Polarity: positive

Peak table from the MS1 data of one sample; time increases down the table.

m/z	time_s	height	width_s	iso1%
530.425	931	1.4e1	4	-
456.416	931	1.2e1	3	-
510.461	932	4.8e1	6	-
588.502	932	4.6e1	6	-
591.529	932	3.8e1	4	-
658.574	932	3.4e1	5	-
663.610	932	3.3e1	8	-
284.897	932	3.1e1	6	-
595.544	932	3.1e1	6	-
518.426	932	2.0e1	7	-
576.506	932	6.8e1	17	-
662.607	932	4.6e1	12	-
546.463	932	3.7e1	5	-
686.606	932	2.7e1	11	-
535.468	932	2.7e1	9	-
441.270	932	2.5e1	8	-
495.433	932	1.8e1	5	-
722.639	932	1.4e1	3	-
522.472	933	5.1e1	5	-
602.517	933	4.3e1	13	-
689.629	933	2.3e1	5	-
629.544	933	1.7e1	6	-
714.608	933	1.5e1	4	-
124.969	933	1.2e1	3	-
594.550	933	6.7e1	7	-
574.498	933	6.2e1	4	-
572.470	933	3.2e1	6	-
609.564	933	2.8e1	7	-
661.592	933	2.7e1	9	-
514.496	933	2.2e1	3	-
182.958	934	5.3e1	2	-
648.587	934	4.9e1	12	-
541.516	934	2.6e1	3	-
702.621	934	2.5e1	3	-
596.556	934	4.9e1	7	-
563.490	934	3.6e1	12	-
142.994	934	3.2e1	5	-
642.552	934	3.1e1	4	-
659.583	934	2.4e1	6	-
712.609	934	1.9e1	7	-
839.435	934	1.7e1	6	-
679.640	934	1.7e1	4	-
113.971	934	1.2e1	4	-
631.545	935	2.6e1	6	-
569.549	935	2.5e1	6	-
710.600	935	1.8e1	4	-
630.549	935	4.2e1	4	-
520.450	935	4.1e1	10	-
621.562	935	3.5e1	5	-
537.478	935	3.2e1	5	-
496.268	935	3.2e1	2	-
586.484	935	2.8e1	5	-
229.131	935	1.8e1	7	-
640.625	935	1.8e1	5	-
671.591	935	1.6e1	4	-
136.029	935	1.6e1	5	-
538.500	936	7.4e1	6	41
186.978	936	4.7e1	13	-
313.264	936	3.3e1	4	-
617.381	936	3.2e1	4	-
505.219	936	2.0e1	10	-
156.991	936	1.3e1	5	-
595.552	936	3.4e1	6	-
480.417	936	1.9e1	5	-
507.435	936	1.7e1	3	-
140.959	936	1.6e1	4	-
243.878	937	5.8e1	3	-
662.599	937	4.3e1	8	-
674.598	937	4.2e1	12	-
605.543	937	4.1e1	7	-
512.478	937	3.9e1	10	-
658.586	937	3.8e1	4	-
498.475	937	3.4e1	4	47
611.578	937	2.6e1	6	-
748.702	937	1.3e1	5	-
140.996	937	6.4e1	4	-
536.484	937	6.2e1	14	-
650.595	937	5.3e1	2	-
574.488	937	5.1e1	7	-
427.272	937	2.8e1	4	-
681.650	937	1.3e1	4	-
185.111	937	1.1e1	6	-
508.459	938	4.5e1	7	-
577.515	938	3.8e1	6	-
586.497	938	3.6e1	11	-
652.604	938	3.6e1	3	-
690.625	938	3.4e1	6	64
704.646	938	2.5e1	3	-
110.025	938	1.1e1	5	-
620.570	938	6.5e1	8	-
632.570	938	5.1e1	5	-
623.559	938	4.2e1	4	-
639.598	938	3.2e1	4	-
631.559	938	3.0e1	6	-
528.509	938	2.9e1	9	-
158.964	938	1.7e1	4	-
103.966	938	1.7e1	7	-
478.430	938	1.2e1	5	-
610.573	939	5.6e1	6	-
634.569	939	5.6e1	8	-
551.492	939	4.3e1	11	-
553.520	939	4.1e1	7	-
605.530	939	3.8e1	3	-
617.534	939	3.5e1	11	-
569.548	939	2.3e1	4	-
182.962	939	4.6e1	12	-
549.479	939	3.5e1	4	-
532.458	939	3.4e1	3	-
471.297	939	2.7e1	4	-
544.448	939	1.9e1	4	-
689.617	939	1.8e1	6	-
509.463	939	1.8e1	6	-
638.599	940	5.4e1	17	-
182.958	940	4.3e1	13	-
626.599	940	2.9e1	5	-
470.439	940	2.0e1	9	-
102.133	940	1.9e1	7	-
710.580	940	1.4e1	6	-
562.495	940	7.2e1	7	51
140.994	940	6.1e1	7	-
338.326	940	5.5e1	14	28
510.464	940	4.8e1	9	-
676.607	940	3.6e1	5	-
647.578	940	3.6e1	13	-
413.245	940	3.0e1	8	-
573.371	940	2.9e1	4	-
649.604	940	2.8e1	5	-
741.649	940	1.1e1	3	-
614.519	941	4.0e1	10	-
542.526	941	2.7e1	10	-
245.873	941	2.4e1	6	-
715.596	941	1.3e1	4	-
726.624	941	1.3e1	5	-
406.309	941	5.8e1	9	-
664.625	941	5.4e1	4	-
243.878	941	5.1e1	8	-
656.545	941	3.1e1	5	-
506.433	941	2.9e1	5	-
427.268	941	2.3e1	5	-
533.448	941	1.7e1	7	-
497.447	941	1.6e1	7	-
527.516	941	1.6e1	4	-
540.519	942	6.3e1	6	-
507.237	942	5.2e1	7	-
638.612	942	5.1e1	5	-
696.575	942	2.4e1	3	-
482.442	942	2.1e1	4	-
927.171	942	2.0e1	10	-
619.552	942	3.5e1	6	-
535.463	942	3.0e1	15	-
611.585	942	2.7e1	6	-
142.995	942	2.5e1	6	-
621.390	942	1.9e1	5	-
720.661	942	1.8e1	5	-
744.658	942	1.2e1	3	-
149.025	942	1.2e1	12	-
662.605	943	5.9e1	7	56
646.568	943	5.4e1	6	-
508.452	943	4.4e1	7	-
556.532	943	3.5e1	10	-
636.585	943	6.2e1	3	-
632.559	943	6.1e1	23	-
582.550	943	6.0e1	8	-
146.981	943	3.1e1	8	-
182.190	943	1.6e1	11	-
641.621	943	1.3e1	4	-
594.546	944	7.4e1	4	-
618.552	944	7.1e1	15	-
555.530	944	3.6e1	14	-
572.488	944	3.1e1	7	-
615.511	944	2.6e1	11	-
229.139	944	2.5e1	4	-
698.593	944	2.5e1	6	-
719.665	944	2.0e1	5	-
562.487	944	6.4e1	4	-
496.455	944	3.1e1	6	-
142.990	944	2.4e1	4	-
102.134	944	1.3e1	5	-
638.596	945	4.8e1	4	-
598.477	945	2.1e1	3	-
758.695	945	1.7e1	5	-
136.022	945	1.7e1	5	-
650.608	945	6.1e1	21	-
605.546	945	4.5e1	4	-
619.543	945	3.3e1	2	-
520.445	945	2.5e1	3	-
717.624	945	1.5e1	3	-
602.517	946	6.3e1	12	-
588.507	946	5.8e1	14	58
546.466	946	3.7e1	4	-
661.601	946	3.6e1	4	-
691.626	946	2.5e1	6	-
730.653	946	2.1e1	9	-
500.482	946	2.0e1	5	-
687.604	946	1.7e1	7	-
499.469	946	1.5e1	4	-
553.510	946	4.7e1	10	-
607.554	946	4.6e1	13	-
591.522	946	4.4e1	5	-
112.520	946	4.4e1	9	-
541.516	946	2.7e1	7	-
518.432	946	2.5e1	7	-
517.096	946	1.5e1	3	-
650.595	947	6.5e1	6	-
624.592	947	5.8e1	10	-
354.178	947	4.2e1	4	-
586.485	947	4.1e1	8	-
628.537	947	4.0e1	7	-
643.556	947	3.1e1	6	-
471.218	947	2.7e1	7	-
629.527	947	2.6e1	5	-
171.149	947	1.3e1	5	-
646.572	947	6.0e1	7	-
672.592	947	3.6e1	4	-
663.620	947	2.3e1	4	-
509.451	947	2.2e1	7	-
468.428	947	1.8e1	4	-
620.561	948	7.4e1	13	-
634.581	948	7.0e1	13	48
536.485	948	6.2e1	5	46
610.578	948	6.2e1	6	-
510.470	948	4.8e1	5	-
609.558	948	4.2e1	7	-
406.302	948	3.4e1	3	-
601.507	948	3.0e1	3	-
494.438	948	2.8e1	4	-
744.660	948	1.7e1	5	-
585.460	948	1.6e1	3	-
301.125	948	1.4e1	4	-
548.467	948	5.9e1	5	-
574.489	948	5.3e1	8	-
652.601	948	4.9e1	4	-
609.570	948	4.3e1	6	-
186.980	948	3.4e1	12	-
700.625	948	2.8e1	8	-
525.483	948	2.7e1	7	-
138.982	948	1.5e1	8	-
562.493	949	7.4e1	12	-
538.501	949	6.8e1	6	-
596.567	949	6.6e1	17	-
623.573	949	4.4e1	13	-
141.000	949	4.1e1	3	-
614.513	949	3.9e1	4	-
603.514	949	3.8e1	5	-
539.492	949	3.3e1	5	-
706.651	949	3.2e1	5	-
498.463	949	3.0e1	6	-
708.666	949	2.7e1	5	-
559.451	949	2.4e1	4	-
742.631	949	2.3e1	6	-
683.575	949	1.8e1	10	-
337.250	949	1.7e1	5	-
141.984	949	4.6e1	7	-
563.489	949	4.4e1	18	-
678.619	949	4.3e1	7	-
633.559	949	4.3e1	15	-
621.568	949	3.9e1	5	-
674.609	949	3.9e1	12	-
142.993	949	2.0e1	7	-
136.026	949	1.4e1	3	-
510.458	950	5.5e1	5	-
690.630	950	4.2e1	6	-
614.524	950	4.2e1	6	-
600.509	950	3.9e1	6	-
677.615	950	3.4e1	9	-
628.524	950	3.3e1	7	-
527.492	950	2.3e1	6	-
165.992	950	1.6e1	9	-
540.514	950	5.3e1	4	-
616.526	950	5.3e1	6	-
619.546	950	4.6e1	11	-
676.618	950	4.6e1	9	-
688.623	950	3.9e1	13	-
589.515	950	2.5e1	3	-
561.472	950	2.4e1	10	-
657.548	950	2.1e1	4	-
695.657	950	1.4e1	7	-
576.513	951	7.5e1	11	-
605.535	951	5.6e1	4	-
553.505	951	4.8e1	11	-
551.498	951	4.1e1	14	-
575.497	951	3.4e1	4	-
617.538	951	3.4e1	6	-
653.623	951	2.1e1	3	-
441.281	951	5.5e1	4	-
581.540	951	4.5e1	20	-
508.447	951	4.2e1	4	-
704.641	951	3.3e1	5	-
523.465	951	3.0e1	5	-
698.582	951	2.8e1	4	-
710.622	951	2.2e1	4	-
464.375	951	2.2e1	8	-
485.310	952	4.4e1	8	-
658.589	952	4.4e1	3	-
625.593	952	3.1e1	5	-
500.488	952	1.4e1	4	-
140.996	952	4.0e1	13	-
113.019	952	3.3e1	12	-
158.962	952	1.4e1	3	-
365.098	952	1.4e1	10	-
672.590	953	4.4e1	10	-
569.542	953	4.0e1	6	-
546.460	953	3.7e1	16	-
700.603	953	3.6e1	6	-
182.965	953	3.3e1	2	-
654.540	953	3.1e1	6	-
100.015	953	3.0e1	11	-
629.539	953	3.0e1	5	-
544.441	953	2.6e1	6	-
717.628	953	2.1e1	4	-
521.455	953	1.7e1	3	-
652.608	953	6.2e1	4	-
610.580	953	5.7e1	5	60
540.505	953	5.4e1	6	-
644.558	953	5.1e1	11	-
560.481	953	4.3e1	9	-
243.878	953	3.4e1	7	-
223.981	953	3.1e1	12	-
338.325	953	3.0e1	4	-
555.532	953	2.7e1	5	-
726.638	953	2.2e1	3	-
102.132	953	1.7e1	8	-
632.568	954	7.1e1	11	-
622.566	954	6.7e1	3	-
574.491	954	5.2e1	15	-
577.501	954	4.5e1	5	-
482.432	954	3.4e1	4	-
694.637	954	3.3e1	4	-
145.959	954	2.4e1	7	-
102.091	954	1.4e1	2	-
452.372	954	1.2e1	4	-
582.558	954	7.1e1	5	-
624.601	954	5.2e1	3	-
589.504	954	3.1e1	7	-
112.520	954	2.9e1	15	-
715.124	954	2.3e1	6	-
693.662	954	1.9e1	5	-
101.512	954	1.8e1	10	-
678.627	955	6.1e1	11	-
579.510	955	4.3e1	5	-
382.189	955	2.7e1	3	-
718.655	955	2.7e1	12	-
436.342	955	1.9e1	5	-
554.375	955	1.2e1	4	-
967.481	955	1.2e1	4	-
565.513	955	5.5e1	10	-
676.621	955	5.3e1	11	-
623.592	955	3.8e1	3	-
146.981	955	3.6e1	11	-
661.589	955	3.4e1	7	-
525.490	955	2.6e1	5	-
468.423	955	2.2e1	4	-
456.418	955	1.5e1	6	-
758.689	955	1.3e1	4	-
663.591	956	3.2e1	7	-
486.473	956	1.6e1	5	-
634.582	956	7.2e1	4	-
567.524	956	5.4e1	21	-
638.613	956	4.8e1	5	-
537.474	956	3.0e1	8	-
570.557	956	2.5e1	6	-
419.293	956	2.0e1	3	-
736.640	956	1.8e1	3	-
145.954	957	3.2e1	10	-
643.540	957	3.1e1	9	-
675.592	957	3.0e1	6	-
629.529	957	2.4e1	5	-
513.489	957	2.2e1	11	-
492.421	957	2.0e1	9	-
657.551	957	2.4e1	4	-
711.598	957	1.9e1	8	-
182.189	957	1.9e1	6	-
165.990	957	1.6e1	3	-
579.519	958	4.9e1	7	-
628.535	958	4.7e1	6	-
229.135	958	2.2e1	9	-
457.292	958	1.9e1	4	-
585.454	958	1.5e1	6	-
138.979	958	1.4e1	7	-
144.984	958	6.6e1	71	-
143.962	958	6.1e1	23	-
652.630	958	3.9e1	4	-
670.569	958	3.1e1	5	-
613.517	958	1.6e1	3	-
571.429	958	1.5e1	5	-
634.573	959	7.1e1	5	-
616.535	959	7.0e1	36	40
184.986	959	6.1e1	4	-
540.518	959	5.6e1	6	-
658.570	959	4.2e1	4	-
633.561	959	4.1e1	5	-
698.619	959	2.8e1	6	-
136.024	959	1.3e1	4	-
557.436	959	1.3e1	8	-
656.553	959	4.4e1	3	-
609.569	959	4.3e1	9	-
101.015	959	1.5e1	6	-
524.487	960	6.8e1	5	-
644.561	960	5.1e1	6	-
526.491	960	4.6e1	14	-
